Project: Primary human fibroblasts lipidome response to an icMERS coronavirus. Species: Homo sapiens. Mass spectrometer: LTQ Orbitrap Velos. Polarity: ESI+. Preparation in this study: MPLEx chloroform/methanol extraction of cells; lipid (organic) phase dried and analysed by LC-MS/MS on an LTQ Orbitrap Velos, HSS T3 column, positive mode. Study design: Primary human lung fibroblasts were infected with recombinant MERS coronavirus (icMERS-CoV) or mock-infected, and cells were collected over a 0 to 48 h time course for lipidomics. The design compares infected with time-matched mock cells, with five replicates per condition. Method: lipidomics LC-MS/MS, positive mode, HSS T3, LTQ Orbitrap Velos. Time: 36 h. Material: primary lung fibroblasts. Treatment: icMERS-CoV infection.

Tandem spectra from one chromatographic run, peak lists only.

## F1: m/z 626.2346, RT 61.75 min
MZ,Height
149.0450,34
221.0846,100
222.0849,29
223.0812,38
225.0433,51
226.0432,13
227.0398,21
239.0951,38
240.0961,12
241.0919,15
281.0512,18
283.0484,14
295.1031,44
296.1046,19
297.1008,35
299.0621,17
369.1222,14
371.1197,23

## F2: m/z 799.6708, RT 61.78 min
MZ,Height
184.0488,100
185.0248,4
657.7805,5
658.7495,29
739.6947,3
781.7574,17

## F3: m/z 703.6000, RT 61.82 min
MZ,Height
184.0000,100
339.3324,3
364.3197,26
365.2938,19
685.6500,29
686.6697,3

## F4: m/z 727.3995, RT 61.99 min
MZ,Height
333.4133,32
340.0368,16
341.1616,11
342.0338,18
351.4095,100
683.6806,5
709.1120,10
710.3849,86

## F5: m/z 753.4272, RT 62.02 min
MZ,Height
361.3210,11
362.2825,9
364.2648,6
392.3406,42
393.3469,29
414.3475,14
606.7547,5
611.6015,5
612.7621,6
627.7434,5
628.6997,68
629.6675,28
693.5353,5
694.6547,6
709.6300,100
710.6492,58
734.6564,7
735.6700,12

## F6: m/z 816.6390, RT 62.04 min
MZ,Height
184.0052,100
185.0146,27
186.0065,7
757.6296,25
773.7697,3
798.9158,4

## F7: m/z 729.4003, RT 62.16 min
MZ,Height
339.6651,11
342.1151,23
343.0537,9
364.4057,9
390.3218,22
391.4288,31
570.7768,8
598.7833,14
618.1434,9
669.5340,28
670.6359,17
671.6819,11
685.6031,32
686.6468,24
710.6459,14
711.8752,100
712.5849,56
721.3999,8

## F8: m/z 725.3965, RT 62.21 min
MZ,Height
333.4003,24
340.0540,25
351.3915,100
707.4132,7
708.4296,36

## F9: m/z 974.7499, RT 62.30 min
MZ,Height
632.7281,64
650.7687,10
794.9229,4
956.8556,100

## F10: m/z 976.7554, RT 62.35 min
MZ,Height
632.7945,11
633.8604,26
634.7851,34
651.9189,3
652.7473,11
814.8878,3
958.9111,100

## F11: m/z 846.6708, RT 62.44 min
MZ,Height
124.9997,5
146.9817,4
184.0734,100
846.6785,97

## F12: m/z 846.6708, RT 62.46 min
MZ,Height
184.0464,10
661.7919,100
705.7894,4
786.7678,3
787.7366,31
788.7596,12
803.8636,3

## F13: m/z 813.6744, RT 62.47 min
MZ,Height
184.0124,100
185.0317,7
628.6588,8
629.6677,10
630.6791,4
651.8046,3
672.7183,7
752.6274,11
753.6615,59
754.6387,23
795.8026,9

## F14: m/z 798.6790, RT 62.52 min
MZ,Height
183.9608,100
184.9576,15
591.6433,3
615.5589,5
618.6836,10
656.7084,4
657.6552,72
738.6686,12
739.5663,27
754.6540,9
755.6752,10
780.6689,46

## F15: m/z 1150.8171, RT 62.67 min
MZ,Height
489.4061,51
504.3661,41
514.2775,33
522.4382,27
625.7228,32
647.0817,100
660.9834,48
686.7868,47
763.5354,37
847.3154,35
852.7687,36
866.7667,69
988.9994,41
1013.5335,28
1090.9320,31
1092.0151,38
1115.3145,29
1132.9296,60

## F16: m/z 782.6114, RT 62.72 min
MZ,Height
184.0193,4
364.2437,9
390.3610,5
391.4122,40
392.3463,100
393.3278,5
419.4121,5
599.6129,10
601.6899,3
641.7032,29
722.6028,4
723.6254,56
764.7470,16

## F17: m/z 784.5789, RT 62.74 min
MZ,Height
184.0033,11
392.3507,10
393.3503,10
394.3410,4
601.6388,16
643.6754,7
724.5739,18
725.6055,100

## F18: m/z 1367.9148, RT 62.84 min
MZ,Height
589.4899,23
801.0067,25
810.7802,41
821.4695,33
840.8370,17
912.3857,23
1057.1552,18
1084.5471,16
1146.9873,100
1164.1432,31
1187.8628,20
1227.1284,15
1280.5483,16
1308.2521,16
1337.7811,44
1349.1813,18
1349.9612,62
1351.2323,16

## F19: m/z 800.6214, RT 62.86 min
MZ,Height
183.9576,31
184.9836,4
659.7548,10
660.6897,100
783.7540,4

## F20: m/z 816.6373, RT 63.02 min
MZ,Height
184.0143,100
185.0208,31
186.0555,7
631.6818,19
675.7459,3
757.5813,28
773.6857,9
798.9001,7

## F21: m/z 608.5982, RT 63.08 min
MZ,Height
253.2390,3
496.5034,8
548.3223,4
550.5126,4
551.6227,8
552.4688,55
553.3375,3
562.5931,4
564.0005,6
573.6650,3
590.7258,100
591.6382,47

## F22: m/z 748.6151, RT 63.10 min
MZ,Height
184.0156,100
185.0107,21
185.9538,8
364.2734,8
385.3051,4
607.6737,27
624.6845,5
730.4983,4

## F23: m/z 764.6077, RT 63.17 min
MZ,Height
184.0735,100
185.0771,23
186.0778,11
294.3155,10
640.5985,4

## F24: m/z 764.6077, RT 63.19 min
MZ,Height
184.0225,100
185.0194,28
186.0038,11
294.3293,4
579.7320,4
623.6750,3
639.6983,5
640.7422,8

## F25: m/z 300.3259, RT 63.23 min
MZ,Height
212.2359,3
240.2982,6
258.2126,5
282.3468,100

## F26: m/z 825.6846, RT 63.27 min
MZ,Height
184.0178,93
185.0349,6
642.7500,3
683.7122,10
684.7397,100
765.7660,4
766.7219,22
807.9307,17

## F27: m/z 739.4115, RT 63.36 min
MZ,Height
339.9759,26
347.3562,29
365.3922,100
370.4060,11
378.3862,6
379.3513,4
608.7573,6
614.6219,4
615.7563,5
679.5862,4
680.6010,5
720.7473,4
721.8164,24
722.5816,36

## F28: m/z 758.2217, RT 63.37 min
MZ,Height
147.0659,4
149.0451,24
167.0556,4
184.0736,100
221.0847,19
225.0433,12
239.0953,8
281.0515,36
285.0101,6
299.0622,33
326.9661,4
341.0181,24
344.9771,8
355.0705,19
359.0290,25
415.0372,23
429.0890,7

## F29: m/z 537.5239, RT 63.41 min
MZ,Height
113.0439,11
127.0134,14
141.0511,17
155.0949,18
169.1128,19
183.1604,8
225.1804,38
239.1946,15
257.2342,7
263.2973,32
281.2543,100
282.2304,9
297.2883,32
309.2971,8
504.2208,9
518.7255,6
519.5934,25
520.4110,24

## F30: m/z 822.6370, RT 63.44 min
MZ,Height
183.9731,100
264.2169,21
265.2378,14
554.4615,4
639.7095,4
640.7994,9
641.7391,48
642.7320,24
643.7398,6
644.7890,3
659.7053,15
660.7278,6
681.7706,4
762.6803,17
763.6675,25
779.5952,3

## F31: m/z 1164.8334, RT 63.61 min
MZ,Height
295.2479,28
555.6653,16
612.5809,22
627.2845,18
642.7993,30
660.7968,79
674.7718,17
754.0615,20
797.6078,23
869.0178,16
1002.0135,22
1002.8752,27
1074.8561,30
1105.9764,25
1113.6575,23
1117.9154,30
1147.1021,100
1148.1060,52

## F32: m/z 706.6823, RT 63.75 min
MZ,Height
184.0618,72
565.6469,11
579.5146,16
580.5709,16
630.7632,91
648.1400,9
648.7675,100
650.3017,3
688.7947,10
689.7880,7

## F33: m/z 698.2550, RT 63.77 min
MZ,Height
147.0657,9
149.0450,49
167.0555,9
207.0326,14
209.0119,4
221.0846,100
225.0432,70
239.0952,37
281.0513,38
295.1032,34
299.0620,33
313.1141,4
355.0702,9
369.1221,15

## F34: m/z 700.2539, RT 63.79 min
MZ,Height
149.0448,67
151.0417,12
207.0324,14
221.0844,100
222.0850,30
223.0807,29
225.0430,71
226.0433,20
227.0392,23
239.0949,40
281.0511,30
282.0515,13
283.0484,19
295.1031,26
296.1033,12
297.1006,17
299.0618,29
301.0589,17

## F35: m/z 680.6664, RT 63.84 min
MZ,Height
342.4150,7
378.4645,4
381.4013,10
383.4070,19
407.4312,12
409.4950,5
575.5544,20
603.5955,5
604.6485,51
620.6335,6
622.6431,100
623.2823,4
624.3984,11
635.7152,4
644.3956,4
645.6648,17
662.7222,61
663.6403,27

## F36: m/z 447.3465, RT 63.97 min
MZ,Height
85.0628,20
99.0594,17
141.0314,77
148.9858,7
289.0811,100
307.1682,32

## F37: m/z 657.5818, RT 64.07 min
MZ,Height
215.1789,4
264.2853,19
265.2839,13
295.2741,7
313.2878,22
387.3522,33
389.3654,36
627.8483,7
638.8435,9
639.7378,100

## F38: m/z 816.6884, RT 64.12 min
MZ,Height
183.9970,100
185.0309,34
186.0138,16
631.6578,7
653.8153,5
654.7990,21
675.7863,7
757.7594,9
798.8010,26

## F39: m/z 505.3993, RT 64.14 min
MZ,Height
123.1280,44
137.1739,66
151.1502,65
193.2113,83
239.2348,30
363.8692,31
378.3978,28
403.3893,27
405.9003,36
417.4841,39
445.4347,60
446.3575,38
447.4203,100
461.4700,26
469.6894,60
473.5735,28
488.5962,87
497.4308,37

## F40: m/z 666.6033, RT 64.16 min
MZ,Height
291.3575,8
341.4061,88
359.3640,4
365.3528,51
542.5884,3
609.6267,3
610.5458,12
631.6898,100
648.7115,34
649.6640,41

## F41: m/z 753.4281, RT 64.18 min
MZ,Height
340.0195,22
361.3948,37
379.4153,100
736.3272,38

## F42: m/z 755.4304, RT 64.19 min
MZ,Height
136.9595,4
179.1833,6
340.1621,17
342.2047,11
343.3163,3
360.8824,6
379.4675,100
380.4072,42
398.7332,15
425.7209,6
695.6276,16
737.7258,24
738.5739,63

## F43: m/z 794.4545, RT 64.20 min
MZ,Height
184.0404,43
264.2646,20
417.3729,4
434.4119,4
614.7688,33
616.8035,5
632.7682,10
653.7123,14
734.7767,7
735.6775,100
776.8534,3

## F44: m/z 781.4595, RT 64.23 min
MZ,Height
120.9661,24
146.9818,37
164.0083,39
184.0735,100
185.0772,10
264.2688,7
389.3030,9
390.3090,8
404.3070,16
404.8047,10
413.3116,20
413.8106,8
575.5049,10
597.4828,13
598.4963,15
639.5746,6
737.5467,24
738.5481,18

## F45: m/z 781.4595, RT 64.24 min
MZ,Height
184.0573,14
389.3459,26
390.4519,15
391.4369,6
392.3516,76
393.3417,35
420.3776,26
597.5909,16
598.6730,9
639.6894,14
640.6758,14
656.8369,7
721.6051,86
722.6587,55
737.6569,100
738.6492,45
762.7320,16
763.7100,14

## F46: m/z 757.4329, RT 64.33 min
MZ,Height
184.0955,15
343.1641,5
393.4729,7
395.2433,3
573.5286,9
615.8547,3
617.0359,4
625.8072,3
633.6160,4
696.7379,3
697.6639,100
698.6141,57
713.7665,7
714.7679,5
738.7590,23
739.8475,27
740.6150,21

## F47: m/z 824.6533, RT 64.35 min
MZ,Height
184.0002,100
185.0161,5
641.7345,8
683.6828,12
764.7379,4
765.6535,46

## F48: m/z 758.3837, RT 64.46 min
MZ,Height
183.9853,100
185.0357,7
339.3270,7
364.2525,18
365.3623,11
367.3284,12
368.3522,10
390.3840,9
391.3455,6
392.3224,39
393.3295,19
395.4498,6
396.4485,6
420.3608,43
421.3484,30
699.6546,8
740.6960,16
741.7089,31

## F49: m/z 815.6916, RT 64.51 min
MZ,Height
184.0220,100
185.0038,17
186.0779,6
797.8281,19

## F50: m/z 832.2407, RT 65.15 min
MZ,Height
147.0658,5
149.0449,31
167.0556,5
184.0735,12
221.0845,44
225.0432,17
239.0951,16
266.9992,7
281.0513,41
285.0097,22
299.0619,37
341.0179,22
344.9768,8
355.0702,100
359.0286,21
400.9847,11
415.0370,23
429.0887,6

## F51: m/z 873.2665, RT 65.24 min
MZ,Height
184.0303,20
490.5067,8
492.5524,10
504.5042,4
565.7399,4
599.6244,9
687.7492,11
688.8063,24
689.8270,6
732.0542,4
753.7897,4
812.8221,8
813.7221,100
814.8326,43
829.8157,6
855.1474,22
855.8961,20
856.6077,5

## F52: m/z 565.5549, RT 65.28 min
MZ,Height
113.0360,15
123.0539,6
127.0266,15
141.0648,19
155.0759,22
169.0937,25
183.1486,21
197.1923,17
211.2559,9
239.2697,19
253.2492,49
281.3221,8
291.3258,50
297.2900,48
309.3154,100
536.7106,12
537.7794,12
547.6370,19

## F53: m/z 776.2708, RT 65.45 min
MZ,Height
184.0735,100
185.0770,13
652.6010,30

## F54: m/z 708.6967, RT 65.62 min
MZ,Height
184.1483,6
409.4258,16
411.4697,4
575.6367,5
603.6660,15
632.7884,75
650.7059,100
652.3409,7
663.5239,43
691.0154,5
691.7681,9

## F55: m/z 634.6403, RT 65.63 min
MZ,Height
252.2691,10
253.2726,13
254.2758,4
264.2690,76
265.2721,100
266.2755,34
282.2796,20
283.2828,24
284.2859,8
369.3928,4
616.6323,6
634.6428,6

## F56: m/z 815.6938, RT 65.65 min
MZ,Height
183.9996,100
184.9707,13
185.9637,4
797.7990,19

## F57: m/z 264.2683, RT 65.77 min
MZ,Height
95.0336,4
107.1106,5
132.0622,100
133.0798,77
135.1029,5
151.1169,3
163.1458,5
204.1960,7
218.1851,4
222.2531,5
246.1763,17
247.2457,15

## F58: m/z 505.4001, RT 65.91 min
MZ,Height
109.0154,9
123.1598,11
137.0492,9
151.1018,19
179.2166,5
239.1996,4
267.3350,7
269.2574,4
281.3143,4
337.4147,8
361.4232,5
393.4789,8
445.5421,8
446.4318,5
447.5022,5
460.4866,4
487.5881,100
497.0260,10

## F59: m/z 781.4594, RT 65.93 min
MZ,Height
340.0621,18
389.4636,46
407.4564,100
764.3687,22

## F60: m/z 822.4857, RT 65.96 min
MZ,Height
184.0085,100
264.3079,3
462.4477,6
554.5403,5
639.5968,6
642.8043,6
681.7325,4
762.7133,12
763.7026,42
